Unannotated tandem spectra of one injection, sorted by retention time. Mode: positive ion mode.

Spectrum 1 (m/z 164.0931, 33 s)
No.                  mz                   RelativeIntensity
==============================================================
1                    103.0562             581
2                    116.9678             493
3                    119.0527             845
4                    120.0419             352
5                    123.0423             493
6                    129.0549             1321
7                    137.0539             334
8                    138.0630             352
9                    139.9814             581
10                   145.0179             722
11                   146.0493             334
12                   147.0414             317
13                   148.0486             440
14                   149.0635             563
15                   153.0314             511
16                   164.0913             10000

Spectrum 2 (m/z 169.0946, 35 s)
No.                  mz                   RelativeIntensity
==============================================================
1                    85.0288              663
2                    89.0571              663
3                    100.0401             525
4                    109.0349             801
5                    122.0570             635
6                    151.0900             3149
7                    152.1011             1520
8                    160.0523             525
9                    164.0052             801
10                   169.0956             10000

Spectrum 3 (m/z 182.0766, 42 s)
No.                  mz                   RelativeIntensity
==============================================================
1                    97.9673              530
2                    113.9613             678
3                    119.9187             614
4                    123.0428             995
5                    123.0887             487
6                    136.0753             1144
7                    141.9579             763
8                    159.0365             699
9                    159.9701             487
10                   165.0534             1017
11                   166.0888             826
12                   168.0420             487
13                   182.0774             10000

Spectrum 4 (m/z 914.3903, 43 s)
No.                  mz                   RelativeIntensity
==============================================================
1                    120.0825             916
2                    166.0850             10000
3                    167.0896             767
4                    375.1589             6025
5                    376.1609             1248
6                    479.0806             529

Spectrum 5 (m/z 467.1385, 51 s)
No.                  mz                   RelativeIntensity
==============================================================
1                    136.0746             795
2                    159.0363             816
3                    201.1251             607
4                    223.1453             711
5                    232.0581             920
6                    242.0991             6650
7                    243.1014             879
8                    246.1297             983
9                    249.0326             1046
10                   257.0334             607
11                   266.0379             2343
12                   274.1815             795
13                   284.0447             3662
14                   302.0513             983
15                   310.9575             774
16                   420.1281             879
17                   429.8344             753
18                   467.1354             10000

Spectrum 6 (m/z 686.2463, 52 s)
No.                  mz                   RelativeIntensity
==============================================================
1                    217.1077             889
2                    220.1176             756
3                    254.0414             870
4                    266.0288             624
5                    267.0407             643
6                    284.0461             3081
7                    298.7886             681
8                    318.1198             718
9                    324.7578             681
10                   337.0772             605
11                   380.0018             605
12                   449.1139             756
13                   463.1223             775
14                   467.1362             10000
15                   468.1363             1134
16                   469.1422             794
17                   477.1803             643
18                   572.1586             643

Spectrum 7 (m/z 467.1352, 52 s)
No.                  mz                   RelativeIntensity
==============================================================
1                    83.0493              743
2                    210.0847             669
3                    222.9399             505
4                    226.1217             565
5                    228.0549             803
6                    242.1001             2793
7                    243.1008             490
8                    246.0715             624
9                    248.0266             1278
10                   249.0861             995
11                   255.1863             787
12                   266.0313             1263
13                   284.0482             2496
14                   285.0515             654
15                   299.0917             565
16                   302.0569             1144
17                   449.1272             862
18                   467.1384             10000

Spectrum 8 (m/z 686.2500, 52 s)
No.                  mz                   RelativeIntensity
==============================================================
1                    216.0219             561
2                    254.0375             1844
3                    255.0435             742
4                    266.0343             995
5                    276.0728             1248
6                    284.0486             4070
7                    285.0567             1266
8                    337.0714             850
9                    348.0533             579
10                   449.1356             687
11                   467.1357             10000
12                   468.1370             2786
13                   478.1771             669
14                   479.0738             1393
15                   536.5756             778
16                   556.6771             705
17                   580.0324             615
18                   686.2442             759

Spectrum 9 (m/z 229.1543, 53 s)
No.                  mz                   RelativeIntensity
==============================================================
1                    84.0790              4286
2                    107.9501             1429
3                    113.1323             2176
4                    132.0789             1701
5                    140.1064             1836
6                    146.0144             2313
7                    147.0793             1701
8                    153.0465             1973
9                    166.0968             2176
10                   170.1176             2992
11                   179.9554             1565
12                   189.1129             2380
13                   197.0124             1973
14                   205.9640             3808
15                   212.1255             1973
16                   213.1575             3333
17                   227.2848             2720
18                   229.1554             10000

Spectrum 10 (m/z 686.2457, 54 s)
No.                  mz                   RelativeIntensity
==============================================================
1                    230.0172             613
2                    248.0248             966
3                    249.0905             721
4                    266.0345             1549
5                    276.0800             813
6                    284.0489             2346
7                    341.8893             552
8                    350.0983             613
9                    353.0028             629
10                   371.9246             568
11                   403.0349             613
12                   434.0768             552
13                   457.1031             905
14                   467.1371             10000
15                   468.1397             4111
16                   469.1274             844
17                   479.0699             782
18                   623.6044             568

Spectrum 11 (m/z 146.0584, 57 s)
No.                  mz                   RelativeIntensity
==============================================================
1                    97.9547              358
2                    98.9889              307
3                    100.1135             1090
4                    115.0054             648
5                    117.0566             358
6                    122.0138             971
7                    124.0125             443
8                    128.0288             341
9                    128.0459             1210
10                   129.0525             443
11                   132.0275             528
12                   135.0442             596
13                   140.0269             426
14                   146.0597             10000

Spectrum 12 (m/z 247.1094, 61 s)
No.                  mz                   RelativeIntensity
==============================================================
1                    83.0396              1975
2                    86.0964              9626
3                    104.0508             7470
4                    116.0687             6977
5                    130.9983             1913
6                    132.0993             3950
7                    139.0431             1913
8                    176.9627             2037
9                    177.9955             3703
10                   188.0939             2840
11                   194.9820             2161
12                   199.0733             1852
13                   200.1300             1975
14                   201.1243             10000
15                   222.9735             3395
16                   228.0862             4689
17                   231.0303             1852
18                   245.0936             2037

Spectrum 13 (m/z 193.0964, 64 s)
No.                  mz                   RelativeIntensity
==============================================================
1                    98.0571              201
2                    104.0506             236
3                    105.0092             424
4                    112.0500             248
5                    116.1030             307
6                    120.0785             1969
7                    130.0624             672
8                    142.9782             342
9                    146.0549             307
10                   147.0898             3325
11                   148.0949             1132
12                   165.0940             342
13                   169.9599             295
14                   170.1086             378
15                   170.9758             436
16                   175.9692             330
17                   193.0978             10000

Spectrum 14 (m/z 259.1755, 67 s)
No.                  mz                   RelativeIntensity
==============================================================
1                    84.0822              1312
2                    86.0990              1312
3                    128.0686             1312
4                    129.0509             1469
5                    129.0723             1469
6                    129.1030             1156
7                    140.0710             1562
8                    144.1209             1250
9                    147.1117             1125
10                   153.0237             1156
11                   154.0821             1375
12                   174.0585             1406
13                   196.1341             6001
14                   207.0584             1219
15                   214.1430             9404
16                   215.1355             1531
17                   256.0663             1156
18                   259.1780             10000

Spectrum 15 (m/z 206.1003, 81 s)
No.                  mz                   RelativeIntensity
==============================================================
1                    118.0640             1549
2                    130.0653             400
3                    142.0652             422
4                    144.0791             983
5                    146.0593             3909
6                    159.0912             844
7                    170.0603             446
8                    188.0701             10000
9                    189.0746             1371

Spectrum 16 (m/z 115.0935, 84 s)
No.                  mz                   RelativeIntensity
==============================================================
1                    79.0540              3039
2                    115.0970             10000

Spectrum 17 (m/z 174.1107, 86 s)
No.                  mz                   RelativeIntensity
==============================================================
1                    86.0601              537
2                    100.0737             10000
3                    118.0804             600
4                    132.0256             648
5                    132.1006             458
6                    150.0127             553
7                    150.0312             458
8                    151.0135             474
9                    154.0230             474
10                   157.0763             790
11                   169.0436             1106
12                   174.1140             2037

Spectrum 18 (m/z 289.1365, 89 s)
No.                  mz                   RelativeIntensity
==============================================================
1                    84.0464              1313
2                    86.0946              1004
3                    102.0587             1274
4                    107.0516             1352
5                    131.0835             1274
6                    148.0590             1235
7                    154.0217             1274
8                    165.0565             1930
9                    179.0037             1081
10                   183.1183             1429
11                   185.0805             1081
12                   199.1098             1235
13                   231.0171             1120
14                   256.9392             1235
15                   266.1036             1120
16                   279.0679             1390
17                   283.0548             1120
18                   289.1349             10000

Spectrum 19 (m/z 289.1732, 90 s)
No.                  mz                   RelativeIntensity
==============================================================
1                    86.0940              1080
2                    102.0574             728
3                    129.1014             892
4                    129.1396             728
5                    130.0509             1244
6                    132.0985             939
7                    136.0763             1338
8                    157.0707             728
9                    171.1473             822
10                   174.0648             798
11                   182.0775             1292
12                   224.9886             1010
13                   231.0776             751
14                   243.1314             1127
15                   270.1944             892
16                   271.1278             1080
17                   272.8678             775
18                   289.1761             10000

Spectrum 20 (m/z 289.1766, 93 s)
No.                  mz                   RelativeIntensity
==============================================================
1                    84.0426              1523
2                    84.0808              804
3                    132.0996             948
4                    136.0700             920
5                    149.0161             920
6                    182.0863             1523
7                    184.1278             891
8                    214.0915             804
9                    216.0240             977
10                   219.1729             1207
11                   224.9635             833
12                   231.0142             1063
13                   232.2290             1207
14                   244.1500             833
15                   271.1158             1121
16                   279.0711             1063
17                   287.1875             1121
18                   289.1749             10000

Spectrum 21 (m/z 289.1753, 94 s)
No.                  mz                   RelativeIntensity
==============================================================
1                    99.0337              1035
2                    115.0374             483
3                    121.0275             644
4                    130.0501             483
5                    136.0765             460
6                    140.0373             575
7                    145.0732             575
8                    148.0831             575
9                    163.0994             735
10                   169.0270             828
11                   173.0668             667
12                   178.0918             460
13                   180.0083             920
14                   182.0792             989
15                   189.1210             1149
16                   217.0752             735
17                   244.0437             851
18                   289.1751             10000

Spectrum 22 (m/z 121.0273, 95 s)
No.                  mz                   RelativeIntensity
==============================================================
1                    79.0537              685
2                    84.9571              502
3                    93.0339              502
4                    104.0574             385
5                    105.0663             385
6                    121.0275             10000

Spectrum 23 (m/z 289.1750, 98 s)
No.                  mz                   RelativeIntensity
==============================================================
1                    95.0840              540
2                    101.0560             888
3                    115.0855             598
4                    131.0842             598
5                    132.1052             1062
6                    143.1172             540
7                    157.0935             521
8                    158.0542             444
9                    165.0545             425
10                   175.9742             772
11                   180.1447             560
12                   183.0727             656
13                   236.0468             444
14                   243.0724             463
15                   243.1335             946
16                   248.9920             521
17                   282.9866             579
18                   289.1740             10000

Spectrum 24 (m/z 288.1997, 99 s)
No.                  mz                   RelativeIntensity
==============================================================
1                    84.0474              3979
2                    101.0581             7417
3                    110.0687             3547
4                    119.0508             3872
5                    136.0765             6450
6                    144.1296             3547
7                    171.1076             4624
8                    176.0918             5054
9                    182.0763             7417
10                   183.0585             3655
11                   187.1765             4194
12                   213.0067             4946
13                   227.2008             3655
14                   229.1531             4839
15                   245.0685             4194
16                   255.1419             3872
17                   266.1622             4409
18                   288.2015             10000

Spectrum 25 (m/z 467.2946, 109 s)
No.                  mz                   RelativeIntensity
==============================================================
1                    110.0718             633
2                    114.0587             615
3                    116.0694             1085
4                    117.0767             1284
5                    141.9728             543
6                    229.1541             10000
7                    230.1560             579
8                    231.1569             705
9                    246.1003             579
10                   251.0864             543
11                   251.1352             597
12                   258.0938             633
13                   266.9967             597
14                   275.0804             543
15                   348.0473             615
16                   365.0052             705
17                   420.0982             597
18                   450.8327             723

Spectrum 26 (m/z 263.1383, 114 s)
No.                  mz                   RelativeIntensity
==============================================================
1                    86.0972              955
2                    92.0447              503
3                    120.0777             519
4                    121.0837             486
5                    131.0858             419
6                    135.1178             569
7                    147.0416             452
8                    156.0614             402
9                    172.0401             754
10                   174.0095             419
11                   186.1267             603
12                   212.0197             503
13                   218.1173             469
14                   220.1166             452
15                   230.0102             620
16                   240.0630             637
17                   261.1341             1206
18                   263.1381             10000

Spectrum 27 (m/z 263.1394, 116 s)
No.                  mz                   RelativeIntensity
==============================================================
1                    84.0804              681
2                    87.0414              779
3                    87.0577              974
4                    120.0801             1119
5                    133.0350             706
6                    155.0496             900
7                    156.1057             754
8                    171.1813             1192
9                    174.1158             657
10                   188.0740             779
11                   197.0262             779
12                   203.1071             876
13                   205.0480             1362
14                   208.9471             949
15                   247.0562             1265
16                   250.0647             827
17                   256.1305             730
18                   263.1383             10000

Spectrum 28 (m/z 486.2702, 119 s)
No.                  mz                   RelativeIntensity
==============================================================
1                    180.0891             443
2                    205.0742             670
3                    226.0166             456
4                    236.0439             482
5                    243.1338             456
6                    245.1177             563
7                    252.1197             469
8                    278.1140             563
9                    307.0275             482
10                   326.1799             523
11                   361.0757             456
12                   372.1987             509
13                   376.0416             456
14                   386.2309             443
15                   404.2043             536
16                   410.4818             496
17                   436.2317             630
18                   486.2679             10000

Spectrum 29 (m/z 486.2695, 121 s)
No.                  mz                   RelativeIntensity
==============================================================
1                    185.8308             149
2                    187.0771             195
3                    199.1066             157
4                    208.0954             149
5                    215.0968             161
6                    241.1110             225
7                    298.1018             174
8                    304.1795             157
9                    346.0702             170
10                   353.1078             170
11                   386.2120             212
12                   436.2325             1044
13                   449.1553             153
14                   454.2385             250
15                   468.2398             157
16                   484.2067             166
17                   484.2825             250
18                   486.2708             10000

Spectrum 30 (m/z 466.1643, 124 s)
No.                  mz                   RelativeIntensity
==============================================================
1                    127.0924             1259
2                    136.0758             1224
3                    183.1097             1904
4                    208.0860             1361
5                    217.1169             1462
6                    237.0885             1190
7                    250.0576             1122
8                    257.1948             1122
9                    305.1500             1462
10                   320.1639             1122
11                   355.1316             1224
12                   387.1100             1259
13                   391.1492             1157
14                   406.6801             1361
15                   410.2036             1157
16                   463.2314             1904
17                   464.2331             3538
18                   466.1630             10000

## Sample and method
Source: Homo sapiens
Mass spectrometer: maXis
Study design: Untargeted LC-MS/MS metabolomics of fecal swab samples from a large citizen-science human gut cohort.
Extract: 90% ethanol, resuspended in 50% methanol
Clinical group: unhealthy (not otherwise specified)
Material: feces
Study: AmericanGut3K dataset
